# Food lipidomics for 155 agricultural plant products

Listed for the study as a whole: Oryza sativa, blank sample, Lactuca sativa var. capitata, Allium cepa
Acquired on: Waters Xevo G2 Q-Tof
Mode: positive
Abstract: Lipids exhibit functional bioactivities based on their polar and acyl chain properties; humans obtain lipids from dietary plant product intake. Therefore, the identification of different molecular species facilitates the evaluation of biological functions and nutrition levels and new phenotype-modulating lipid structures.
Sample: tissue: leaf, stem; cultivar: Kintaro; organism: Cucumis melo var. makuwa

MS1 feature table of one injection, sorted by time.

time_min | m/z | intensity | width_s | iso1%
8.84 | 980.888 | 3.5e2 | 2 | -
8.84 | 1007.859 | 1.4e3 | 6 | 35
8.84 | 190.957 | 7.3e2 | 8 | -
8.84 | 688.507 | 5.5e2 | 2 | -
8.84 | 1319.383 | 3.5e2 | 6 | -
8.84 | 867.819 | 3.5e2 | 3 | -
8.85 | 891.809 | 1.1e3 | 5 | -
8.85 | 689.496 | 6.2e2 | 6 | -
8.85 | 392.290 | 5.6e2 | 4 | -
8.85 | 712.497 | 5.4e2 | 2 | -
8.85 | 747.628 | 4.4e2 | 2 | -
8.85 | 1055.702 | 4.4e2 | 3 | -
8.85 | 279.163 | 3.9e2 | 4 | -
8.85 | 690.616 | 1.5e3 | 8 | 47
8.85 | 970.774 | 3.6e2 | 1 | -
8.85 | 796.734 | 3.5e2 | 3 | -
8.85 | 207.156 | 3.4e2 | 3 | -
8.86 | 894.834 | 6.2e2 | 1 | -
8.86 | 855.730 | 6.2e2 | 1 | -
8.86 | 183.148 | 6.0e2 | 2 | -
8.86 | 865.782 | 3.4e2 | 1 | -
8.86 | 1278.339 | 1.4e3 | 2 | -
8.86 | 1064.925 | 7.8e2 | 1 | -
8.86 | 719.636 | 6.4e2 | 3 | -
8.86 | 968.865 | 5.3e2 | 1 | -
8.86 | 756.535 | 4.8e2 | 2 | -
8.86 | 1063.915 | 5.5e2 | 3 | -
8.86 | 188.963 | 4.2e2 | 1 | -
8.86 | 895.564 | 4.1e2 | 2 | -
8.86 | 692.615 | 3.9e2 | 3 | -
8.87 | 824.765 | 1.3e3 | 2 | -
8.87 | 170.126 | 1.0e3 | 2 | -
8.87 | 967.848 | 8.9e2 | 4 | -
8.87 | 749.621 | 7.3e2 | 3 | -
8.87 | 673.585 | 6.2e2 | 3 | -
8.87 | 853.781 | 5.5e2 | 4 | -
8.87 | 714.509 | 4.6e2 | 3 | -
8.87 | 171.148 | 8.1e2 | 1 | -
8.87 | 427.381 | 5.2e2 | 3 | 31
8.87 | 692.630 | 3.6e2 | 5 | -
8.87 | 838.755 | 3.5e2 | 2 | -
8.88 | 690.502 | 9.3e2 | 6 | 39
8.88 | 892.835 | 8.9e2 | 4 | -
8.88 | 183.153 | 7.2e2 | 2 | -
8.88 | 759.562 | 4.0e2 | 4 | -
8.88 | 450.358 | 3.4e2 | 2 | -
8.88 | 1053.689 | 3.3e2 | 2 | -
8.88 | 892.822 | 1.1e3 | 6 | -
8.89 | 927.843 | 6.3e2 | 6 | -
8.89 | 992.867 | 5.0e2 | 2 | -
8.89 | 839.793 | 4.3e2 | 1 | -
8.89 | 893.543 | 8.4e2 | 4 | -
8.89 | 188.957 | 7.6e2 | 4 | -
8.89 | 928.808 | 6.7e2 | 4 | -
8.89 | 700.660 | 5.4e2 | 4 | -
8.89 | 1063.894 | 4.4e2 | 2 | -
8.89 | 279.157 | 3.8e2 | 2 | -
8.90 | 125.108 | 7.2e2 | 9 | -
8.90 | 1024.898 | 7.1e2 | 6 | -
8.90 | 156.137 | 5.3e2 | 2 | -
8.90 | 967.826 | 4.9e2 | 3 | -
8.90 | 713.490 | 3.4e2 | 4 | -
8.90 | 392.285 | 6.5e2 | 3 | -
8.90 | 129.103 | 5.3e2 | 3 | -
8.90 | 689.479 | 4.3e2 | 2 | -
8.90 | 1216.381 | 4.0e2 | 2 | -
8.90 | 831.765 | 6.4e2 | 2 | -
8.90 | 838.776 | 6.2e2 | 2 | -
8.90 | 199.172 | 5.7e2 | 3 | -
8.90 | 758.575 | 4.6e2 | 3 | -
8.90 | 881.778 | 3.7e2 | 2 | -
8.90 | 993.846 | 3.4e2 | 2 | -
8.91 | 851.778 | 1.6e3 | 2 | -
8.91 | 824.746 | 8.1e2 | 2 | -
8.91 | 892.801 | 7.0e2 | 1 | 65
8.91 | 190.960 | 6.4e2 | 2 | -
8.91 | 546.515 | 5.0e2 | 2 | -
8.91 | 706.630 | 3.7e2 | 2 | -
8.91 | 836.755 | 3.7e2 | 1 | -
8.91 | 832.785 | 1.1e3 | 5 | -
8.91 | 1065.916 | 4.1e2 | 3 | -
8.92 | 183.150 | 8.0e2 | 4 | -
8.92 | 1219.387 | 3.9e2 | 1 | -
8.92 | 993.866 | 3.7e2 | 6 | -
8.92 | 151.125 | 9.1e2 | 3 | -
8.92 | 756.553 | 8.2e2 | 3 | -
8.92 | 818.781 | 6.6e2 | 4 | -
8.92 | 1217.387 | 5.6e2 | 4 | -
8.92 | 546.502 | 5.4e2 | 3 | -
8.92 | 839.811 | 3.6e2 | 3 | -
8.92 | 562.538 | 3.4e2 | 2 | -
8.93 | 871.579 | 1.5e3 | 3 | 77
8.93 | 918.826 | 1.3e3 | 2 | -
8.93 | 712.489 | 7.8e2 | 7 | -
8.93 | 891.828 | 6.5e2 | 5 | -
8.93 | 693.440 | 4.5e2 | 4 | -
8.93 | 688.489 | 1.3e3 | 6 | -
8.93 | 966.812 | 1.2e3 | 3 | -
8.93 | 392.290 | 6.3e2 | 2 | -
8.93 | 833.794 | 5.4e2 | 4 | -
8.93 | 892.540 | 4.6e2 | 6 | -
8.94 | 688.502 | 1.2e3 | 2 | -
8.94 | 824.783 | 5.7e2 | 2 | -
8.94 | 879.599 | 5.5e2 | 3 | -
8.94 | 839.777 | 4.3e2 | 2 | -
8.94 | 893.555 | 1.2e3 | 2 | -
8.94 | 917.840 | 1.1e3 | 2 | -
8.94 | 919.846 | 8.1e2 | 7 | -
8.94 | 147.934 | 7.8e2 | 4 | -
8.94 | 792.747 | 7.5e2 | 4 | -
8.94 | 718.621 | 6.3e2 | 1 | -
8.94 | 704.633 | 4.3e2 | 3 | -
8.95 | 792.761 | 6.3e2 | 4 | -
8.95 | 905.846 | 4.9e2 | 2 | 46
8.95 | 946.863 | 4.7e2 | 3 | -
8.95 | 207.163 | 3.6e2 | 4 | -
8.95 | 904.827 | 1.3e3 | 3 | -
8.95 | 780.563 | 3.6e2 | 2 | -
8.95 | 111.093 | 1.4e3 | 3 | -
8.95 | 149.028 | 1.0e3 | 2 | -
8.95 | 920.834 | 5.5e2 | 5 | -
8.95 | 199.168 | 5.1e2 | 6 | -
8.96 | 712.682 | 1.0e3 | 4 | -
8.96 | 872.558 | 9.8e2 | 2 | -
8.96 | 537.430 | 6.3e2 | 3 | -
8.96 | 879.808 | 6.3e2 | 8 | 86
8.96 | 301.213 | 4.6e2 | 5 | -
8.96 | 716.524 | 4.0e2 | 2 | -
8.96 | 931.840 | 4.8e2 | 2 | -
8.97 | 918.838 | 1.6e3 | 4 | -
8.97 | 838.790 | 1.3e3 | 5 | -
8.97 | 944.856 | 9.6e2 | 9 | -
8.97 | 907.784 | 4.0e2 | 2 | 44
8.97 | 852.820 | 4.1e2 | 3 | -
8.97 | 930.845 | 3.6e2 | 8 | -
8.97 | 671.470 | 3.3e2 | 1 | -
8.98 | 151.121 | 6.3e2 | 3 | -
8.98 | 424.396 | 5.8e2 | 3 | -
8.98 | 713.705 | 3.4e2 | 3 | -
8.98 | 424.404 | 1.0e3 | 4 | -
8.98 | 545.505 | 7.6e2 | 2 | -
8.98 | 756.550 | 7.2e2 | 2 | -
8.98 | 397.383 | 5.7e2 | 2 | -
8.98 | 881.773 | 3.9e2 | 3 | -
8.98 | 890.811 | 3.7e2 | 1 | -
8.99 | 917.834 | 9.4e2 | 4 | -
8.99 | 688.510 | 6.6e2 | 2 | -
8.99 | 694.639 | 6.1e2 | 5 | -
8.99 | 695.480 | 5.4e2 | 2 | -
8.99 | 688.488 | 1.5e3 | 6 | -
8.99 | 279.159 | 4.9e2 | 2 | -
8.99 | 758.537 | 3.4e2 | 1 | -
8.99 | 156.140 | 3.4e2 | 1 | -
8.99 | 810.802 | 1.4e3 | 2 | -
8.99 | 675.601 | 1.2e3 | 3 | -
8.99 | 666.629 | 7.8e2 | 4 | -
8.99 | 427.382 | 5.0e2 | 4 | -
8.99 | 780.543 | 4.9e2 | 5 | -
8.99 | 865.814 | 3.4e2 | 2 | -
8.99 | 946.873 | 3.4e2 | 2 | -
9.00 | 409.386 | 8.8e2 | 2 | -
9.00 | 690.509 | 7.4e2 | 8 | -
9.00 | 734.675 | 6.0e2 | 5 | -
9.00 | 904.823 | 1.5e3 | 3 | -
9.00 | 818.774 | 7.3e2 | 1 | -
9.00 | 397.382 | 5.2e2 | 4 | -
9.00 | 695.470 | 4.0e2 | 2 | -
9.00 | 747.688 | 3.5e2 | 2 | -
9.01 | 810.787 | 1.5e3 | 5 | -
9.01 | 675.613 | 1.3e3 | 2 | 59
9.01 | 811.801 | 1.0e3 | 4 | -
9.01 | 671.464 | 4.9e2 | 6 | -
9.01 | 746.678 | 4.4e2 | 4 | -
9.01 | 944.841 | 8.0e2 | 2 | -
9.01 | 758.581 | 6.0e2 | 2 | -
9.01 | 689.488 | 5.2e2 | 2 | -
9.01 | 746.690 | 4.2e2 | 3 | -
9.01 | 890.053 | 4.0e2 | 4 | 101
9.01 | 682.649 | 3.4e2 | 4 | -
9.02 | 952.840 | 1.0e3 | 3 | -
9.02 | 190.958 | 8.7e2 | 6 | -
9.02 | 149.022 | 6.8e2 | 2 | -
9.02 | 665.627 | 6.3e2 | 2 | -
9.02 | 999.972 | 4.6e2 | 2 | -
9.02 | 137.109 | 4.2e2 | 2 | -
9.02 | 978.841 | 3.7e2 | 1 | -
9.02 | 167.032 | 3.6e2 | 4 | -
9.02 | 838.784 | 1.4e3 | 3 | -
9.02 | 760.687 | 6.9e2 | 3 | -
9.02 | 879.796 | 6.3e2 | 2 | -
9.02 | 689.500 | 6.0e2 | 3 | -
9.02 | 864.805 | 5.3e2 | 5 | -
9.02 | 944.887 | 4.7e2 | 2 | -
9.02 | 410.393 | 4.7e2 | 2 | -
9.02 | 735.679 | 4.2e2 | 4 | -
9.02 | 894.520 | 4.1e2 | 3 | -
9.02 | 881.624 | 3.9e2 | 2 | -
9.02 | 891.059 | 3.5e2 | 3 | -
9.03 | 953.830 | 1.2e3 | 3 | 26
9.03 | 872.569 | 1.0e3 | 6 | -
9.03 | 547.509 | 6.5e2 | 3 | -
9.03 | 866.814 | 5.4e2 | 2 | -
9.03 | 944.811 | 3.7e2 | 2 | -
9.03 | 952.828 | 1.2e3 | 4 | -
9.03 | 427.369 | 8.2e2 | 3 | -
9.03 | 811.776 | 6.9e2 | 1 | -
9.03 | 1020.882 | 6.8e2 | 2 | -
9.03 | 714.510 | 5.0e2 | 3 | -
9.03 | 170.131 | 1.4e3 | 11 | -
9.03 | 760.704 | 6.3e2 | 7 | -
9.03 | 563.537 | 4.6e2 | 3 | -
9.04 | 129.105 | 6.7e2 | 3 | -
9.04 | 879.617 | 5.3e2 | 3 | 69
9.04 | 893.514 | 5.0e2 | 2 | -
9.04 | 824.770 | 4.1e2 | 3 | -
9.04 | 964.815 | 3.8e2 | 1 | -
9.04 | 848.768 | 3.3e2 | 3 | -
9.04 | 675.603 | 1.2e3 | 1 | -
9.04 | 125.108 | 5.6e2 | 5 | -
9.04 | 965.840 | 3.9e2 | 1 | -
9.04 | 978.865 | 3.8e2 | 2 | -
9.04 | 945.881 | 3.7e2 | 2 | -
9.05 | 391.285 | 1.4e3 | 3 | -
9.05 | 839.778 | 6.3e2 | 4 | -
9.05 | 894.534 | 5.0e2 | 2 | -
9.05 | 892.549 | 4.1e2 | 2 | -
9.05 | 573.493 | 4.0e2 | 4 | -
9.05 | 562.529 | 3.8e2 | 4 | -
9.05 | 928.826 | 4.1e2 | 3 | -
9.06 | 149.024 | 9.8e2 | 21 | -
9.06 | 712.495 | 8.2e2 | 3 | -
9.06 | 872.538 | 7.7e2 | 2 | -
9.06 | 714.498 | 5.0e2 | 2 | -
9.06 | 795.692 | 4.1e2 | 4 | -
9.06 | 834.785 | 3.4e2 | 3 | -
9.06 | 833.794 | 9.8e2 | 3 | 28
9.06 | 860.777 | 4.2e2 | 3 | -
9.07 | 183.149 | 1.0e3 | 3 | -
9.07 | 864.806 | 9.0e2 | 3 | -
9.07 | 893.549 | 8.7e2 | 6 | -
9.07 | 188.954 | 6.7e2 | 1 | -
9.07 | 716.522 | 4.2e2 | 2 | -
9.07 | 953.837 | 9.3e2 | 1 | -
9.07 | 713.490 | 6.8e2 | 1 | -
9.07 | 301.218 | 3.9e2 | 6 | -
9.07 | 121.123 | 3.5e2 | 2 | -
9.08 | 689.480 | 6.4e2 | 2 | -
9.08 | 424.394 | 5.9e2 | 1 | -
9.08 | 756.561 | 5.6e2 | 3 | -
9.08 | 944.827 | 4.4e2 | 2 | -
9.08 | 904.795 | 4.4e2 | 3 | -
9.08 | 866.804 | 3.4e2 | 3 | -
9.08 | 170.132 | 1.1e3 | 2 | -
9.08 | 125.104 | 4.3e2 | 2 | -
9.08 | 952.812 | 4.1e2 | 2 | -
9.08 | 994.870 | 4.1e2 | 2 | -
9.08 | 892.834 | 5.3e2 | 3 | -
9.08 | 693.448 | 4.1e2 | 3 | -
9.08 | 880.614 | 3.9e2 | 3 | -
9.08 | 757.542 | 3.4e2 | 2 | -
9.09 | 188.960 | 7.2e2 | 5 | -
9.09 | 114.093 | 6.4e2 | 1 | -
9.09 | 782.564 | 5.1e2 | 3 | -
9.09 | 1033.798 | 5.0e2 | 2 | -
9.09 | 689.508 | 4.0e2 | 2 | -
9.09 | 1022.902 | 1.3e3 | 6 | -
9.09 | 790.739 | 1.2e3 | 4 | -
9.09 | 894.537 | 6.9e2 | 4 | 47
9.09 | 714.507 | 5.6e2 | 3 | -
9.09 | 156.138 | 3.7e2 | 4 | -
9.10 | 1022.885 | 1.2e3 | 4 | -
9.10 | 1024.910 | 4.2e2 | 2 | -
9.10 | 706.655 | 7.2e2 | 4 | -
9.10 | 692.619 | 5.2e2 | 2 | -
9.10 | 190.961 | 4.7e2 | 2 | -
9.11 | 114.089 | 7.9e2 | 2 | -
9.11 | 151.127 | 5.7e2 | 2 | -
9.11 | 906.844 | 3.8e2 | 2 | -
9.11 | 1023.892 | 1.5e3 | 4 | -
9.11 | 1064.929 | 7.0e2 | 3 | -
9.11 | 715.492 | 3.9e2 | 2 | -
9.11 | 1063.917 | 3.4e2 | 2 | -
9.12 | 712.508 | 5.5e2 | 3 | -
9.12 | 707.653 | 4.1e2 | 3 | -
9.12 | 158.153 | 3.6e2 | 3 | -
9.12 | 943.846 | 3.4e2 | 6 | -
9.13 | 147.935 | 8.7e2 | 2 | -
9.13 | 1032.815 | 5.0e2 | 3 | -
9.13 | 756.548 | 4.1e2 | 3 | -
9.13 | 128.108 | 9.7e2 | 15 | -
9.14 | 944.852 | 6.2e2 | 6 | -
9.14 | 992.861 | 4.4e2 | 2 | -
9.14 | 114.093 | 6.0e2 | 2 | -
9.14 | 137.107 | 4.4e2 | 5 | -
9.14 | 1050.893 | 3.4e2 | 2 | -
9.14 | 139.119 | 3.3e2 | 2 | -
9.14 | 904.833 | 5.3e2 | 4 | -
9.15 | 903.815 | 1.2e3 | 2 | -
9.15 | 409.379 | 1.1e3 | 5 | -
9.15 | 929.836 | 6.8e2 | 3 | -
9.15 | 1024.899 | 4.4e2 | 4 | -
9.15 | 716.520 | 4.3e2 | 4 | -
9.15 | 706.627 | 4.2e2 | 2 | -
9.15 | 170.151 | 3.4e2 | 3 | -
9.15 | 673.477 | 3.4e2 | 1 | -
9.15 | 537.439 | 1.4e3 | 5 | -
9.15 | 155.120 | 6.1e2 | 8 | -
9.15 | 758.583 | 3.9e2 | 2 | -
9.16 | 688.478 | 8.9e2 | 2 | -
9.16 | 171.149 | 5.6e2 | 5 | -
9.16 | 712.498 | 5.4e2 | 4 | -
9.16 | 207.160 | 4.6e2 | 2 | -
9.16 | 797.525 | 3.6e2 | 1 | -
9.16 | 114.091 | 6.7e2 | 7 | -
9.16 | 706.665 | 5.6e2 | 3 | -
9.16 | 714.499 | 5.3e2 | 3 | -
9.16 | 970.857 | 4.5e2 | 2 | -
9.16 | 757.551 | 4.2e2 | 1 | -
9.16 | 1393.422 | 3.4e2 | 2 | -
9.17 | 690.505 | 6.2e2 | 4 | -
9.17 | 279.158 | 4.1e2 | 1 | -
9.17 | 928.837 | 9.9e2 | 6 | -
9.17 | 171.144 | 6.9e2 | 2 | -
9.17 | 251.181 | 4.2e2 | 2 | -
9.18 | 893.541 | 1.6e3 | 3 | -
9.18 | 903.828 | 9.6e2 | 2 | -
9.18 | 892.530 | 8.1e2 | 4 | -
9.18 | 907.514 | 7.7e2 | 1 | -
9.18 | 234.058 | 4.8e2 | 2 | -
9.18 | 798.512 | 4.5e2 | 2 | -
9.18 | 1392.394 | 4.3e2 | 4 | -
9.18 | 829.776 | 3.8e2 | 2 | -
9.18 | 688.490 | 1.1e3 | 2 | -
9.18 | 695.461 | 4.5e2 | 3 | -
9.18 | 891.513 | 4.0e2 | 2 | -
9.18 | 167.033 | 3.3e2 | 5 | -
9.18 | 758.560 | 8.0e2 | 7 | -
9.18 | 716.505 | 6.7e2 | 2 | -
9.18 | 894.851 | 4.8e2 | 1 | -
9.18 | 1033.867 | 4.1e2 | 1 | -
9.19 | 893.552 | 1.1e3 | 3 | -
9.19 | 928.814 | 9.1e2 | 4 | -
9.19 | 1355.376 | 6.9e2 | 3 | -
9.19 | 780.543 | 6.6e2 | 4 | -
9.19 | 156.140 | 5.8e2 | 4 | -
9.19 | 713.495 | 4.0e2 | 3 | -
9.19 | 810.750 | 3.9e2 | 2 | -
9.19 | 759.580 | 3.5e2 | 3 | -
9.19 | 1350.381 | 1.4e3 | 4 | -
9.19 | 190.958 | 7.3e2 | 10 | -
9.19 | 893.513 | 5.0e2 | 5 | -
9.19 | 573.486 | 4.1e2 | 5 | -
9.19 | 279.160 | 3.4e2 | 6 | -
9.20 | 391.281 | 1.5e3 | 9 | -
9.20 | 979.857 | 1.1e3 | 2 | -
9.20 | 139.123 | 6.3e2 | 10 | -
9.20 | 830.739 | 6.1e2 | 1 | -
9.20 | 778.523 | 4.3e2 | 5 | -
9.20 | 757.564 | 3.8e2 | 2 | -
9.20 | 979.871 | 1.6e3 | 6 | -
9.20 | 1020.922 | 1.1e3 | 3 | -
9.20 | 890.817 | 9.0e2 | 1 | 57
9.20 | 756.550 | 6.5e2 | 10 | -
9.20 | 907.518 | 5.4e2 | 1 | 82
9.20 | 873.582 | 4.8e2 | 2 | -
9.20 | 766.659 | 4.4e2 | 3 | -
9.20 | 199.166 | 4.2e2 | 2 | -
9.20 | 671.469 | 3.9e2 | 2 | -
9.20 | 829.753 | 3.8e2 | 6 | -
9.20 | 748.588 | 3.5e2 | 1 | -
9.21 | 1354.377 | 1.2e3 | 4 | -
9.21 | 450.356 | 8.4e2 | 1 | -
9.21 | 793.570 | 8.2e2 | 1 | -
9.21 | 1019.885 | 8.1e2 | 3 | -
9.21 | 1391.406 | 6.5e2 | 2 | -
9.21 | 688.509 | 6.5e2 | 2 | -
9.21 | 782.564 | 5.4e2 | 1 | -
9.21 | 894.544 | 8.7e2 | 7 | -
9.21 | 125.106 | 7.1e2 | 2 | -
9.21 | 188.957 | 6.8e2 | 2 | -
9.21 | 929.846 | 5.1e2 | 2 | -
9.22 | 850.765 | 6.2e2 | 3 | -
9.22 | 171.134 | 3.9e2 | 2 | -
9.22 | 1356.365 | 3.4e2 | 2 | -
9.22 | 891.788 | 7.2e2 | 2 | -
9.22 | 1021.906 | 6.1e2 | 4 | -
9.22 | 1007.861 | 4.2e2 | 2 | -
9.22 | 427.382 | 6.8e2 | 2 | -
9.22 | 392.291 | 5.5e2 | 2 | -
9.22 | 871.787 | 5.0e2 | 3 | -
9.23 | 980.890 | 6.2e2 | 3 | -
9.23 | 714.512 | 5.1e2 | 3 | 28
9.23 | 1393.387 | 4.9e2 | 2 | -
9.24 | 848.750 | 1.1e3 | 5 | 70
9.25 | 1062.906 | 9.5e2 | 3 | -
9.25 | 1013.775 | 6.0e2 | 4 | -
9.25 | 1081.732 | 5.9e2 | 3 | -
9.26 | 997.810 | 8.1e2 | 6 | 54
9.26 | 712.476 | 5.7e2 | 6 | -
9.26 | 1049.900 | 4.8e2 | 6 | -
